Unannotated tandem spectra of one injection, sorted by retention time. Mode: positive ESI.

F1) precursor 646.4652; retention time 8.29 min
top (>70%): 133.0855 | high (30-70%): 637.4542, 639.4288, 177.1125, 646.4602, 166.0895 | mid (10-30%): 144.0774, 636.9515, 117.0920, 640.4319

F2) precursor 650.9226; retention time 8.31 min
top (>70%): 650.9237 | high (30-70%): 647.9412, 648.4404 | mid (10-30%): 133.0843, 648.9450, 144.0755, 639.9149, 377.2174, 177.1113, 333.1873

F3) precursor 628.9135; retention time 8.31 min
top (>70%): 628.9089, 625.9271 | high (30-70%): 626.4308, 617.4182 | mid (10-30%): 626.9265, 144.0753, 133.0852, 177.1132, 221.1364, 166.0888

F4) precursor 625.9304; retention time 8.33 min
top (>70%): 625.9285 | high (30-70%): 623.9520, 133.0860 | mid (10-30%): 617.4166, 623.4470, 144.0770, 177.1112, 615.4393, 614.9362, 617.9116

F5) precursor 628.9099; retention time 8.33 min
top (>70%): 628.9106 | high (30-70%): 626.4299, 625.9297, 626.9337 | mid (10-30%): 617.4178, 617.9178, 618.4196, 133.0863 | low (<10%): 144.0779, 177.1123

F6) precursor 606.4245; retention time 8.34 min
top (>70%): 133.0853 | high (30-70%): 559.2289, 221.1351, 531.2431, 591.2620, 604.4244, 177.1103, 550.2581, 313.3113, 269.2821

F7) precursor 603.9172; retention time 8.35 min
top (>70%): 603.9169 | high (30-70%): 133.0857, 177.1129, 595.9028, 595.4072, 601.9397 | mid (10-30%): 166.0883, 221.1386, 601.4391, 584.4714

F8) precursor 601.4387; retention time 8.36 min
top (>70%): 601.4378, 595.4037, 593.4305, 595.9037 | high (30-70%): 133.0880, 144.0751, 592.9252, 177.1125, 264.2693, 254.1403

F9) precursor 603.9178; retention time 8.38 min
top (>70%): 603.9177 | mid (10-30%): 133.0869, 601.9374, 595.4042, 601.4376, 595.9026, 177.1122, 166.0893, 592.9255 | low (<10%): 593.9333

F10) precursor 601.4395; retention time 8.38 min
top (>70%): 601.4379, 133.0858 | high (30-70%): 595.4018, 592.9243, 593.4259, 177.1116, 346.2423, 210.1190 | mid (10-30%): 221.1367, 596.4045

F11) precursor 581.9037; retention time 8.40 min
top (>70%): 581.9033 | high (30-70%): 177.1121, 573.3898, 133.0863, 573.8901, 579.4249 | mid (10-30%): 579.9239, 570.9114, 571.4138, 166.0898

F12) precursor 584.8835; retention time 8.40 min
top (>70%): 584.8831 | high (30-70%): 581.9034, 582.4045 | mid (10-30%): 582.9030, 573.8892, 573.3887, 232.1270, 574.3901, 133.0863 | low (<10%): 221.1383

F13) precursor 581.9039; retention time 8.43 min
top (>70%): 581.9020 | high (30-70%): 133.0854 | mid (10-30%): 177.1105, 573.8911, 573.3862, 579.4235, 579.9279, 570.9109, 221.1394, 571.4116

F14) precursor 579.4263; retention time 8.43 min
top (>70%): 133.0859, 573.3892, 177.1111 | high (30-70%): 579.4209, 570.9122, 573.8876, 571.4153 | mid (10-30%): 461.2667, 232.1267, 333.1875

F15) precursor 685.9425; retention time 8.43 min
top (>70%): 685.9448 | high (30-70%): 682.9628, 683.4655 | mid (10-30%): 683.9654, 144.0771, 133.0847, 177.1108, 166.0894, 391.2004, 674.4446

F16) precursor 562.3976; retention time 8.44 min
top (>70%): 559.8920 | high (30-70%): 560.3888, 177.1105, 133.0854 | mid (10-30%): 551.8779, 560.8915, 221.1376, 210.1205, 199.1241, 439.2475

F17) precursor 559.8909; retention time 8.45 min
top (>70%): 559.8899, 551.3776 | high (30-70%): 133.0849, 177.1126, 552.3774, 551.8785 | mid (10-30%): 549.3998, 557.4109, 548.9003, 276.1548

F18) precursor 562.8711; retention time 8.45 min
top (>70%): 562.8695 | mid (10-30%): 559.8908, 560.3934, 551.3802, 133.0858, 551.8773, 560.8965, 177.1133, 552.3756 | low (<10%): 439.2505

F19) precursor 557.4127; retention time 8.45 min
top (>70%): 551.3768, 177.1120 | high (30-70%): 548.8972, 549.3982, 551.8813, 557.4139, 133.0853, 377.2125, 439.2523, 210.1149

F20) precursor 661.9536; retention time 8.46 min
top (>70%): 661.9510, 658.9781, 652.4361 | high (30-70%): 177.1113, 658.4738, 144.0765, 133.0866, 659.4746, 652.9366 | mid (10-30%): 221.1388

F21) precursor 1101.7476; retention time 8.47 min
top (>70%): 1101.7482 | mid (10-30%): 1097.7911 | low (<10%): 1098.7969, 133.0874, 1096.7854, 1099.7911, 177.1123, 111.1159

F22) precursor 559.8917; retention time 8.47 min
top (>70%): 559.8896 | high (30-70%): 551.3769, 551.8783, 133.0860, 177.1110 | mid (10-30%): 549.3994, 557.4125, 548.8982, 166.0890, 439.2508

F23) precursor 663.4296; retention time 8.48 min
top (>70%): 663.4291 | high (30-70%): 660.9509, 661.4558 | mid (10-30%): 133.0860 | low (<10%): 144.0751, 166.0902, 177.1133, 652.4328, 652.9413, 393.2093

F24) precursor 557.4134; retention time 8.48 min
top (>70%): 551.3763, 548.8972 | high (30-70%): 551.8794, 439.2514, 133.0862, 177.1108, 549.4031, 557.4158, 549.9076 | mid (10-30%): 377.2108

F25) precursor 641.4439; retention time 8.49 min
top (>70%): 639.4399, 638.9377 | high (30-70%): 639.9394 | mid (10-30%): 177.1106, 630.4255, 630.9271, 133.0844, 166.0893 | low (<10%): 221.1399, 393.2102

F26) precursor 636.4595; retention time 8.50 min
top (>70%): 636.4574, 133.0855 | high (30-70%): 630.4240, 630.9240, 177.1117 | mid (10-30%): 144.0771, 628.4473, 627.9460, 166.0896, 628.9512

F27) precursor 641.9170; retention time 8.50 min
top (>70%): 641.9162 | high (30-70%): 638.9374, 639.4391 | mid (10-30%): 639.9428, 631.4238 | low (<10%): 630.4265, 166.0880, 177.1101, 630.9250, 133.0856

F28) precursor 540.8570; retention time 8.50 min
top (>70%): 540.8568 | high (30-70%): 538.3763 | mid (10-30%): 529.3633, 529.8635, 537.8778, 177.1121 | low (<10%): 254.1405, 188.1012, 133.0861, 538.8774

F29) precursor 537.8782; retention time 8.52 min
top (>70%): 537.8764, 529.3612 | high (30-70%): 133.0856, 529.8623, 177.1112, 526.8820, 530.3655, 417.2386, 232.1309, 254.1421

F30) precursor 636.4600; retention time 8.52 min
top (>70%): 636.4588 | high (30-70%): 133.0844, 177.1118, 630.4208 | mid (10-30%): 627.9457, 628.9504, 502.8144, 144.0791, 437.2373, 124.0797

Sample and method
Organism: Cyanobacteria
Instrument: maXis
Study: Cyanobacteria Plate 32 33 34
Accession: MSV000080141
